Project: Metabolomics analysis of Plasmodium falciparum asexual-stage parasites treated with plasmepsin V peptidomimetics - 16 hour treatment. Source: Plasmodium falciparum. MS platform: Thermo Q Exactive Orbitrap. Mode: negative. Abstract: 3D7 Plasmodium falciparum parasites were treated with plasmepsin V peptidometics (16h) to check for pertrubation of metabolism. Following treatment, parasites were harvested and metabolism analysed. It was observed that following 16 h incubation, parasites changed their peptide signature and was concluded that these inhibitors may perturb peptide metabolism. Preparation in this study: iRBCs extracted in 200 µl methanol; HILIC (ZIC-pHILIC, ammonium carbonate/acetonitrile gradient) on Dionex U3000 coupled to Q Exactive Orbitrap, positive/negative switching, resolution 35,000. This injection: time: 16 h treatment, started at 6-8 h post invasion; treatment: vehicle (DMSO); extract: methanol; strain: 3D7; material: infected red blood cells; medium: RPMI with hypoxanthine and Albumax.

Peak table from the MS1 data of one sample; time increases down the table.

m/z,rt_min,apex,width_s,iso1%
151.015,7.35,3.2e5,131,-
188.957,7.35,1.0e5,13,-
686.281,7.35,8.1e4,13,-
119.050,7.35,5.9e4,22,-
683.819,7.35,5.2e4,13,-
325.185,7.37,3.2e5,43,-
381.203,7.37,1.9e5,35,-
297.153,7.37,1.2e5,27,-
160.077,7.37,6.5e4,11,-
328.155,7.37,5.8e4,10,-
185.155,7.37,5.6e4,9,-
339.200,7.39,1.6e5,31,-
748.531,7.39,6.4e4,8,-
740.524,7.39,5.3e4,15,-
117.929,7.39,5.3e4,7,-
847.660,7.40,2.4e5,132,-
178.051,7.40,1.7e5,22,-
133.066,7.40,5.5e4,14,-
764.569,7.42,1.1e5,17,-
199.007,7.42,1.1e5,20,-
134.061,7.42,5.8e4,18,-
777.573,7.42,5.1e4,26,-
823.591,7.42,4.9e4,10,-
94.981,7.44,2.3e5,221,-
162.903,7.44,1.3e5,11,-
182.989,7.44,7.3e4,14,-
164.900,7.45,1.0e5,9,-
138.020,7.45,5.8e4,7,-
188.971,7.45,5.7e4,7,-
236.105,7.47,1.0e5,21,-
309.172,7.47,9.3e4,10,-
227.202,7.47,8.7e4,21,-
169.098,7.47,7.7e4,11,-
211.134,7.47,5.7e4,6,-
207.139,7.48,1.2e5,35,-
221.155,7.48,1.0e5,31,-
326.188,7.48,9.1e4,5,-
121.041,7.48,5.3e4,4,-
764.574,7.50,1.2e5,6,37
235.170,7.50,1.0e5,29,-
129.092,7.50,8.4e4,21,-
213.186,7.50,8.0e4,22,-
255.088,7.50,6.7e4,6,-
233.155,7.50,6.6e4,13,-
171.139,7.52,1.5e5,32,-
848.599,7.52,9.7e4,12,-
312.172,7.52,9.1e4,19,-
234.064,7.52,8.6e4,6,-
220.147,7.52,8.6e4,25,-
199.134,7.52,5.9e4,5,-
845.644,7.52,4.9e4,5,-
281.140,7.53,5.6e4,9,-
205.160,7.53,5.4e4,3,-
464.316,7.53,5.0e4,4,-
569.266,7.55,2.5e5,9,-
239.140,7.55,1.8e5,31,-
122.000,7.55,1.7e5,35,-
500.278,7.55,1.3e5,5,-
652.791,7.55,1.2e5,15,-
570.341,7.55,1.0e5,4,-
480.309,7.55,9.6e4,4,-
185.119,7.55,9.4e4,9,-
522.284,7.55,9.1e4,3,-
227.093,7.56,3.2e5,7,-
663.259,7.56,3.2e5,6,-
478.294,7.56,2.4e5,4,-
187.134,7.56,1.1e5,6,-
173.118,7.58,2.8e5,6,-
112.833,7.58,1.8e5,5,-
199.098,7.58,1.5e5,4,-
335.101,7.58,1.1e5,6,-
215.093,7.59,1.9e5,6,-
213.114,7.59,1.9e5,5,-
929.448,7.59,1.8e5,5,-
217.108,7.59,1.7e5,6,-
159.066,7.59,1.6e5,3,-
173.082,7.59,1.4e5,5,-
137.024,7.59,1.3e5,10,-
173.045,7.59,1.3e5,6,-
127.076,7.59,1.2e5,5,-
122.072,7.59,1.0e5,7,-
570.267,7.59,9.9e4,8,-
597.389,7.61,3.1e5,3,-
198.041,7.61,3.0e5,3,-
228.088,7.61,2.6e5,4,-
296.083,7.61,2.3e5,3,-
306.077,7.61,2.3e5,4,-
187.109,7.61,2.2e5,4,-
170.046,7.61,1.6e5,5,-
713.475,7.61,1.4e5,5,-
370.234,7.61,1.3e5,3,-
207.150,7.61,1.3e5,5,-
297.066,7.63,3.2e5,4,-
349.985,7.63,1.7e5,5,-
244.020,7.63,1.7e5,7,-
123.902,7.64,1.8e5,6,-
415.956,7.64,1.5e5,6,-
309.992,7.64,1.1e5,6,-
521.921,7.64,1.0e5,7,-
335.900,7.66,3.1e5,100,-
482.254,7.66,2.0e5,8,-
296.908,7.67,2.0e5,87,-
208.954,7.67,1.7e5,117,-
194.064,7.67,1.2e5,10,-
873.673,7.67,1.2e5,26,-
122.957,7.67,8.6e4,4,-
408.413,7.67,8.1e4,6,-
355.430,7.67,8.0e4,5,-
420.877,7.67,7.5e4,6,-
137.036,7.69,9.0e4,7,-
100.978,7.69,7.1e4,7,-
230.936,7.70,2.9e5,112,-
876.691,7.70,7.9e4,18,-
694.809,7.70,6.1e4,7,-
442.864,7.73,1.1e5,30,-
254.698,7.73,8.6e4,8,-
1036.656,7.75,3.2e5,117,-
348.388,7.75,2.6e5,109,70
402.872,7.75,1.9e5,85,-
122.982,7.75,8.2e4,6,-
874.678,7.75,7.2e4,14,-
557.843,7.75,6.7e4,15,-
100.973,7.75,6.1e4,9,-
610.824,7.77,1.0e5,5,-
845.230,7.77,5.9e4,7,-
190.944,7.78,3.0e5,119,-
389.877,7.78,2.6e5,117,-
314.900,7.78,2.6e5,110,-
160.025,7.78,8.2e4,8,-
469.140,7.78,7.7e4,10,-
119.050,7.78,7.1e4,5,-
256.236,7.80,8.3e4,21,-
810.532,7.80,7.9e4,10,-
944.024,7.80,7.6e4,14,-
820.572,7.80,7.5e4,10,-
710.119,7.80,7.4e4,8,-
228.888,7.80,7.2e4,11,-
811.765,7.80,7.1e4,10,-
156.943,7.80,5.6e4,8,-
250.940,7.81,2.9e5,118,-
732.093,7.81,1.6e5,12,-
789.407,7.81,1.6e5,9,-
228.908,7.81,1.3e5,22,-
190.049,7.81,7.3e4,8,-
368.384,7.83,2.1e5,106,-
150.056,7.83,1.7e5,9,-
666.781,7.83,9.5e4,5,-
122.958,7.83,9.2e4,13,-
188.962,7.83,7.3e4,9,-
185.112,7.83,6.0e4,14,-
133.992,7.84,3.2e5,9,-
207.139,7.84,7.0e4,9,-
847.658,7.84,6.5e4,33,-
277.144,7.84,5.2e4,21,-
116.929,7.86,3.2e5,127,-
124.972,7.86,1.2e5,66,-
873.381,7.86,1.1e5,14,-
826.732,7.86,9.8e4,10,-
146.980,7.86,9.6e4,16,-
979.345,7.86,9.4e4,18,-
1142.618,7.86,8.0e4,6,-
769.773,7.86,7.9e4,4,-
212.075,7.86,7.0e4,16,-
214.018,7.88,1.3e5,10,-
855.729,7.88,9.9e4,8,-
1003.671,7.88,8.4e4,17,-
508.836,7.88,6.4e4,6,-
441.864,7.89,1.3e5,86,-
621.817,7.89,1.2e5,11,-
652.790,7.89,7.6e4,39,-
230.041,7.89,6.5e4,6,-
580.814,7.89,5.9e4,16,-
599.833,7.89,5.5e4,7,-
473.860,7.91,1.5e5,11,-
102.990,7.91,1.1e5,49,-
122.958,7.91,8.3e4,5,-
420.877,7.91,7.5e4,8,-
641.826,7.91,6.3e4,15,-
696.778,7.92,1.7e5,30,-
614.802,7.92,1.0e5,6,-
866.719,7.92,9.9e4,14,-
227.202,7.92,6.4e4,16,-
188.954,7.94,1.5e5,83,-
308.125,7.94,1.4e5,16,-
495.841,7.94,1.1e5,17,-
864.728,7.94,1.0e5,10,-
217.119,7.94,9.8e4,15,-
800.774,7.94,8.1e4,10,-
100.992,7.94,7.5e4,9,-
171.139,7.94,7.1e4,7,-
1001.336,7.94,6.3e4,17,-
431.868,7.96,1.7e5,32,-
643.798,7.96,1.5e5,10,-
198.041,7.96,7.2e4,11,-
560.317,7.96,6.9e4,10,-
674.797,7.97,1.5e5,8,-
666.282,7.97,1.1e5,14,-
1098.655,7.99,1.3e5,23,-
267.146,7.99,6.5e4,12,-
772.748,7.99,6.1e4,5,-
303.909,8.00,1.3e5,6,-
145.979,8.00,1.2e5,122,-
188.911,8.00,1.1e5,10,-
780.761,8.00,1.0e5,10,-
100.979,8.00,8.5e4,15,-
739.761,8.00,7.1e4,14,-
547.827,8.00,5.7e4,7,-
185.971,8.02,2.0e5,121,-
325.185,8.02,1.3e5,111,-
1142.619,8.02,9.7e4,7,-
895.368,8.02,9.5e4,11,-
724.773,8.02,8.0e4,11,-
255.089,8.02,7.8e4,11,-
580.316,8.02,7.6e4,12,-
122.985,8.02,7.0e4,22,-
730.786,8.02,6.9e4,12,-
94.981,8.03,2.2e5,140,-
100.002,8.03,9.0e4,14,-
966.014,8.03,8.1e4,7,-
192.053,8.03,5.9e4,7,-
752.769,8.03,5.6e4,7,-
526.832,8.05,2.4e5,93,-
754.085,8.05,1.8e5,26,-
707.771,8.05,1.2e5,13,-
314.918,8.05,9.3e4,74,-
91.639,8.05,7.0e4,28,-
683.441,8.07,2.0e5,25,-
313.918,8.07,1.5e5,99,-
537.832,8.07,1.5e5,32,-
507.836,8.07,1.4e5,26,-
719.264,8.07,1.2e5,12,-
813.735,8.07,1.2e5,10,-
115.040,8.07,1.0e5,15,-
165.019,8.07,9.3e4,15,-
705.801,8.07,9.2e4,8,-
420.877,8.07,6.7e4,10,-
738.113,8.07,6.2e4,18,-
820.785,8.07,5.3e4,8,-
171.067,8.08,7.1e4,6,-
504.860,8.08,6.8e4,6,-
122.950,8.08,5.4e4,5,-
334.918,8.08,5.1e4,24,-
716.790,8.10,1.2e5,17,-
599.834,8.10,7.4e4,6,-
1056.652,8.10,7.0e4,9,-
727.779,8.10,6.4e4,14,-
694.808,8.11,9.2e4,9,-
462.868,8.13,2.7e5,66,-
610.825,8.13,1.3e5,5,-
142.982,8.13,6.6e4,14,-
193.123,8.13,5.7e4,38,-
792.245,8.15,8.3e4,10,-
683.819,8.15,6.6e4,6,-
273.925,8.15,6.6e4,16,-
401.370,8.16,2.3e5,117,-
311.169,8.16,1.5e5,117,-
970.690,8.16,1.1e5,40,-
825.228,8.16,1.0e5,5,-
100.974,8.16,7.8e4,10,-
683.774,8.16,7.4e4,17,-
758.771,8.16,6.8e4,7,-
754.419,8.16,6.6e4,26,-
906.736,8.16,6.4e4,14,-
702.794,8.16,5.1e4,12,-
1014.674,8.18,3.2e5,119,-
736.797,8.18,1.0e5,4,-
800.773,8.18,9.5e4,10,-
122.983,8.18,7.6e4,10,-
284.268,8.18,7.0e4,14,-
119.050,8.18,6.6e4,8,-
732.094,8.19,1.6e5,48,-
886.728,8.19,9.7e4,20,-
163.964,8.19,6.1e4,9,-
100.979,8.21,8.0e4,8,-
557.843,8.22,6.9e4,5,-
188.925,8.24,1.4e5,77,-
310.031,8.24,1.3e5,10,-
143.070,8.24,8.7e4,8,-
294.180,8.24,8.2e4,16,-
270.038,8.26,1.6e5,13,-
351.094,8.26,7.9e4,5,-
652.818,8.26,7.0e4,8,-
245.130,8.27,2.5e5,13,-
453.850,8.27,2.4e5,111,-
983.675,8.27,1.9e5,80,-
226.049,8.27,1.4e5,12,-
860.049,8.27,1.3e5,17,-
228.908,8.27,1.2e5,10,-
122.959,8.27,9.6e4,17,-
332.013,8.27,8.7e4,13,-
297.153,8.27,5.7e4,26,-
144.111,8.27,5.4e4,9,-
844.728,8.29,2.7e5,111,-
188.968,8.29,1.2e5,22,-
661.451,8.29,7.8e4,4,-
738.112,8.29,7.0e4,7,-
633.300,8.29,6.7e4,10,-
206.930,8.29,5.9e4,10,-
169.098,8.30,1.4e5,104,-
199.171,8.30,1.0e5,20,-
397.985,8.30,8.5e4,10,-
485.854,8.30,7.0e4,9,-
295.405,8.32,1.3e5,20,-
186.972,8.32,1.3e5,47,-
716.791,8.32,1.1e5,6,-
560.818,8.32,5.8e4,10,-
569.265,8.32,5.8e4,13,-
442.863,8.34,1.1e5,10,-
663.807,8.34,1.1e5,19,-
91.639,8.34,7.2e4,16,-
294.938,8.34,6.6e4,8,-
207.954,8.35,2.4e5,109,-
749.764,8.35,1.3e5,8,-
168.962,8.35,8.4e4,6,-
898.210,8.35,6.0e4,15,-
919.701,8.35,5.9e4,8,-
277.017,8.35,5.7e4,6,-
655.290,8.35,5.6e4,10,-
188.962,8.37,8.8e4,12,-
746.754,8.37,6.1e4,6,-
167.961,8.38,1.4e5,83,-
769.773,8.38,9.3e4,12,-
648.119,8.38,8.8e4,10,-
724.774,8.38,6.9e4,11,-
683.774,8.38,5.9e4,6,-
122.956,8.38,5.8e4,10,-
123.971,8.40,1.6e5,126,-
825.730,8.40,1.6e5,118,-
845.231,8.40,8.2e4,9,-
91.639,8.40,7.4e4,9,-
206.970,8.40,7.2e4,12,-
188.908,8.41,1.1e5,8,-
694.808,8.41,1.0e5,13,-
705.799,8.41,9.7e4,12,-
739.262,8.41,9.6e4,16,-
228.889,8.41,9.2e4,8,-
702.793,8.41,6.9e4,13,-
100.973,8.41,6.7e4,12,-
132.013,8.41,6.5e4,10,-
122.952,8.41,5.7e4,8,-
220.147,8.41,5.6e4,12,-
377.983,8.43,8.5e4,5,-
697.106,8.43,7.1e4,4,-
141.982,8.43,6.9e4,13,-
732.429,8.43,6.8e4,9,-
122.975,8.43,6.1e4,4,-
992.688,8.43,5.6e4,12,-
125.900,8.45,1.1e5,5,-
193.051,8.45,7.7e4,5,-
495.293,8.46,9.2e4,35,-
122.958,8.46,9.2e4,11,-
207.139,8.46,5.2e4,11,-
654.789,8.48,2.4e5,107,-
188.922,8.48,1.7e5,110,-
228.908,8.48,1.1e5,4,-
100.979,8.48,8.9e4,5,-
853.756,8.48,7.2e4,5,-
336.898,8.49,2.3e5,115,-
1089.637,8.49,8.1e4,10,-
1085.312,8.49,8.1e4,13,-
792.246,8.49,5.9e4,11,-
825.228,8.51,9.4e4,4,-
972.684,8.51,7.3e4,6,-
235.170,8.51,6.8e4,11,-
420.878,8.51,6.1e4,18,-
524.868,8.51,5.8e4,16,-
630.835,8.51,5.5e4,11,-
758.781,8.53,1.4e5,9,-
91.639,8.53,7.3e4,16,-
100.993,8.53,6.3e4,14,-
772.748,8.53,6.0e4,17,-
621.817,8.54,1.4e5,69,-
1116.641,8.54,8.5e4,6,-
906.737,8.54,5.8e4,7,-
908.709,8.56,2.8e5,124,-
515.851,8.56,9.7e4,8,-
822.754,8.56,8.0e4,29,-
185.082,8.56,6.7e4,10,-
746.757,8.56,6.2e4,11,-
339.200,8.56,5.7e4,8,-
495.841,8.57,1.2e5,9,-
195.033,8.57,1.2e5,14,-
100.979,8.57,7.9e4,8,-
368.885,8.59,1.3e5,21,-
613.301,8.59,1.0e5,7,-
939.705,8.59,7.4e4,5,-
188.968,8.59,6.5e4,6,-
686.783,8.59,6.4e4,6,-
156.943,8.59,5.8e4,10,-
535.311,8.60,1.1e5,10,-
1001.334,8.60,1.1e5,14,-
1142.618,8.60,9.6e4,23,-
800.774,8.60,8.9e4,10,-
984.178,8.60,7.5e4,12,-
219.045,8.60,5.6e4,9,-
243.081,8.60,5.5e4,5,-
802.743,8.62,2.5e5,75,-
249.055,8.62,2.5e5,18,-
580.815,8.62,5.6e4,17,-
696.777,8.64,2.2e5,59,-
